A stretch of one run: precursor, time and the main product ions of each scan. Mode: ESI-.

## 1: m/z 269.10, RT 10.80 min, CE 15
-----
> mass=225.1860, height=100
> mass=209.1897, height=60
> mass=171.1029, height=59
> mass=189.0935, height=36
> mass=227.2020, height=35
> mass=127.1123, height=34
> mass=197.0271, height=28
> mass=183.0117, height=24
> mass=227.1449, height=24
> mass=207.1752, height=21
> mass=189.0892, height=20
> mass=191.0712, height=17
> mass=226.1884, height=17
> mass=172.1047, height=17
> mass=266.9648, height=15
> mass=224.1717, height=15
> mass=251.1628, height=14
> mass=119.0496, height=13
> mass=228.1471, height=13
> mass=79.9582, height=12
> mass=208.1801, height=12
> mass=253.0540, height=12
> mass=210.1936, height=12
> mass=223.9083, height=11
> mass=161.0574, height=10
> mass=254.1679, height=10
> mass=153.0910, height=10
> mass=241.1574, height=9
-----

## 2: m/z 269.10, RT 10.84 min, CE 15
-----
> mass=225.1856, height=100
> mass=227.2006, height=49
> mass=189.0921, height=42
> mass=209.1912, height=33
> mass=183.0126, height=29
> mass=197.0276, height=26
> mass=207.1745, height=22
> mass=226.1900, height=19
> mass=209.0610, height=14
> mass=227.1411, height=13
> mass=173.0965, height=13
> mass=209.1536, height=12
> mass=125.0965, height=12
> mass=223.1697, height=10
> mass=224.1736, height=10
> mass=226.1848, height=10
> mass=198.0352, height=9
> mass=171.1355, height=8
> mass=116.9276, height=8
> mass=225.0206, height=8
> mass=175.9421, height=8
> mass=251.1640, height=8
> mass=225.9906, height=8
> mass=127.1108, height=7
> mass=191.0714, height=7
> mass=225.1459, height=7
> mass=169.1589, height=7
> mass=190.0935, height=7
-----

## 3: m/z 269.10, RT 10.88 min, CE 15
-----
> mass=225.1850, height=100
> mass=189.0925, height=94
> mass=227.2012, height=61
> mass=197.0267, height=49
> mass=183.0126, height=46
> mass=209.1915, height=31
> mass=226.1891, height=30
> mass=171.1386, height=24
> mass=227.1436, height=24
> mass=207.1755, height=23
> mass=116.9277, height=22
> mass=173.0611, height=20
> mass=175.9469, height=20
> mass=223.1710, height=19
> mass=225.9948, height=19
> mass=266.9631, height=17
> mass=193.1567, height=16
> mass=159.0441, height=15
> mass=229.1243, height=12
> mass=183.0798, height=12
> mass=128.1204, height=11
> mass=210.1945, height=11
> mass=225.1499, height=10
> mass=255.9013, height=10
> mass=228.2036, height=10
> mass=227.2383, height=10
> mass=199.0246, height=10
> mass=207.1404, height=10
-----

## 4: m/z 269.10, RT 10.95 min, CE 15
-----
> mass=189.0904, height=100
> mass=197.0279, height=97
> mass=209.1915, height=86
> mass=225.1895, height=61
> mass=225.1826, height=59
> mass=141.0948, height=48
> mass=141.0896, height=39
> mass=253.9208, height=38
> mass=227.2000, height=35
> mass=198.0342, height=35
> mass=133.0638, height=33
> mass=147.0804, height=33
> mass=116.9286, height=31
> mass=125.0960, height=28
> mass=227.1412, height=27
> mass=225.0700, height=27
> mass=175.9441, height=27
> mass=224.2076, height=26
> mass=190.0967, height=26
> mass=269.1036, height=25
> mass=203.1085, height=25
> mass=225.0569, height=25
> mass=173.0613, height=24
> mass=252.9480, height=24
> mass=225.2228, height=22
> mass=252.1463, height=21
> mass=225.9958, height=20
> mass=251.2020, height=20
-----

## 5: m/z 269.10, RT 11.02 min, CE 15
-----
> mass=225.1855, height=100
> mass=209.1902, height=53
> mass=189.0923, height=52
> mass=207.1758, height=45
> mass=227.1441, height=45
> mass=227.2006, height=43
> mass=127.1135, height=36
> mass=159.0448, height=34
> mass=183.0122, height=32
> mass=115.0759, height=28
> mass=266.9638, height=27
> mass=226.1892, height=22
> mass=197.0263, height=18
> mass=208.9771, height=17
> mass=169.1589, height=16
> mass=253.9187, height=16
> mass=190.0959, height=16
> mass=175.9429, height=16
> mass=253.0521, height=14
> mass=199.1699, height=14
> mass=169.0843, height=14
> mass=226.0601, height=14
> mass=141.0934, height=13
> mass=170.0017, height=13
> mass=226.2256, height=11
> mass=154.1026, height=11
> mass=153.0910, height=11
> mass=211.0409, height=10
-----

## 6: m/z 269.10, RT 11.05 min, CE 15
-----
> mass=189.0920, height=100
> mass=229.1609, height=45
> mass=225.1849, height=44
> mass=115.0770, height=29
> mass=197.0276, height=25
> mass=208.9761, height=23
> mass=223.1717, height=21
> mass=173.0607, height=20
> mass=177.9403, height=18
> mass=174.0329, height=18
> mass=266.9645, height=17
> mass=183.0148, height=17
> mass=225.2215, height=16
> mass=209.1930, height=16
> mass=175.9418, height=16
> mass=207.1743, height=16
> mass=190.0940, height=15
> mass=127.1151, height=14
> mass=227.1979, height=14
> mass=93.0354, height=14
> mass=227.1431, height=13
> mass=229.0886, height=13
> mass=194.9238, height=13
> mass=228.2000, height=12
> mass=253.9167, height=12
> mass=199.1674, height=12
> mass=225.9922, height=12
> mass=214.0932, height=11
-----

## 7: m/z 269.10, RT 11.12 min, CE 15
-----
> mass=189.0926, height=100
> mass=115.0756, height=79
> mass=225.1864, height=60
> mass=223.2097, height=43
> mass=171.1017, height=33
> mass=197.0241, height=26
> mass=266.9625, height=22
> mass=252.2058, height=21
> mass=227.2032, height=21
> mass=227.1977, height=19
> mass=175.9431, height=19
> mass=197.0299, height=19
> mass=226.1881, height=19
> mass=225.2197, height=19
> mass=125.0987, height=18
> mass=223.1707, height=15
> mass=241.1208, height=15
> mass=229.1575, height=15
> mass=190.0947, height=15
> mass=225.1683, height=14
> mass=201.0180, height=14
> mass=173.0589, height=14
> mass=253.9210, height=14
> mass=177.9400, height=13
> mass=249.1133, height=13
> mass=194.9244, height=12
> mass=147.0804, height=12
> mass=225.1509, height=11
-----

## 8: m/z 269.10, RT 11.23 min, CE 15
-----
> mass=189.0903, height=100
> mass=175.9418, height=86
> mass=225.1842, height=63
> mass=197.0284, height=48
> mass=205.1217, height=44
> mass=227.1443, height=44
> mass=207.1779, height=44
> mass=229.1564, height=37
> mass=195.1754, height=36
> mass=197.0208, height=30
> mass=254.1620, height=29
> mass=198.0359, height=27
> mass=227.2007, height=26
> mass=155.9901, height=26
> mass=183.0106, height=24
> mass=122.9602, height=22
> mass=253.0919, height=21
> mass=181.1236, height=20
> mass=225.0639, height=20
> mass=209.1910, height=20
> mass=254.1279, height=19
> mass=224.2115, height=18
> mass=191.0694, height=18
> mass=173.0615, height=18
> mass=239.1047, height=17
> mass=163.0393, height=16
> mass=179.1461, height=16
> mass=253.9201, height=16
-----

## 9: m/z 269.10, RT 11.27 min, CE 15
-----
> mass=189.0917, height=100
> mass=197.0277, height=61
> mass=183.0114, height=46
> mass=175.9438, height=45
> mass=223.1701, height=35
> mass=227.2037, height=35
> mass=198.0321, height=33
> mass=225.1871, height=30
> mass=143.1060, height=23
> mass=223.2052, height=22
> mass=177.9418, height=21
> mass=141.1278, height=20
> mass=190.0951, height=20
> mass=225.2226, height=20
> mass=173.0607, height=19
> mass=203.1088, height=19
> mass=228.1802, height=18
> mass=194.9213, height=18
> mass=208.9720, height=18
> mass=195.1754, height=17
> mass=269.0967, height=17
> mass=229.1599, height=17
> mass=255.9005, height=16
> mass=227.0692, height=15
> mass=181.1597, height=15
> mass=200.0770, height=15
> mass=205.1263, height=15
> mass=266.9621, height=14
-----

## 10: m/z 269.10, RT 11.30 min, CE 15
-----
> mass=209.1912, height=100
> mass=189.0920, height=93
> mass=225.1852, height=65
> mass=175.9423, height=59
> mass=266.9652, height=53
> mass=208.9768, height=50
> mass=197.0274, height=48
> mass=183.0081, height=45
> mass=225.2213, height=45
> mass=253.2142, height=42
> mass=223.2048, height=41
> mass=179.1435, height=39
> mass=207.1761, height=38
> mass=253.9202, height=37
> mass=227.2008, height=33
> mass=119.0512, height=31
> mass=226.9866, height=31
> mass=205.1232, height=31
> mass=224.2118, height=30
> mass=173.0573, height=29
> mass=227.0015, height=28
> mass=255.1722, height=28
> mass=227.1465, height=28
> mass=210.9543, height=27
> mass=225.0899, height=27
> mass=223.1722, height=27
> mass=190.9686, height=26
> mass=195.1789, height=26
-----

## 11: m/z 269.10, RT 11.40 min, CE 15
-----
> mass=197.0280, height=100
> mass=155.9873, height=72
> mass=227.2002, height=61
> mass=189.0910, height=54
> mass=194.9241, height=45
> mass=225.2208, height=43
> mass=266.9609, height=42
> mass=171.1032, height=39
> mass=195.1729, height=37
> mass=224.1759, height=36
> mass=229.1591, height=34
> mass=141.0918, height=33
> mass=127.1133, height=32
> mass=208.1785, height=31
> mass=133.0651, height=29
> mass=210.9543, height=29
> mass=225.1846, height=29
> mass=251.2024, height=28
> mass=170.0061, height=28
> mass=191.1058, height=26
> mass=212.0506, height=26
> mass=107.0513, height=25
> mass=175.9430, height=24
> mass=223.1737, height=24
> mass=227.0720, height=23
> mass=173.0605, height=23
> mass=149.0568, height=22
> mass=184.0170, height=22
-----

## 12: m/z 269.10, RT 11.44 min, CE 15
-----
> mass=189.0919, height=100
> mass=266.9626, height=83
> mass=197.0263, height=80
> mass=145.0651, height=74
> mass=191.1066, height=64
> mass=207.1750, height=58
> mass=155.9873, height=57
> mass=226.9878, height=56
> mass=225.1841, height=51
> mass=227.2026, height=51
> mass=205.1239, height=50
> mass=250.1886, height=46
> mass=184.0189, height=43
> mass=225.2236, height=40
> mass=120.0589, height=37
> mass=190.0948, height=36
> mass=175.9433, height=36
> mass=223.1722, height=34
> mass=226.1880, height=34
> mass=238.8972, height=32
> mass=127.0765, height=30
> mass=116.9282, height=29
> mass=229.1555, height=28
> mass=127.1112, height=27
> mass=253.2162, height=27
> mass=253.9181, height=27
> mass=183.0149, height=25
> mass=208.9757, height=25
-----

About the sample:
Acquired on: Waters SYNAPT G2-S
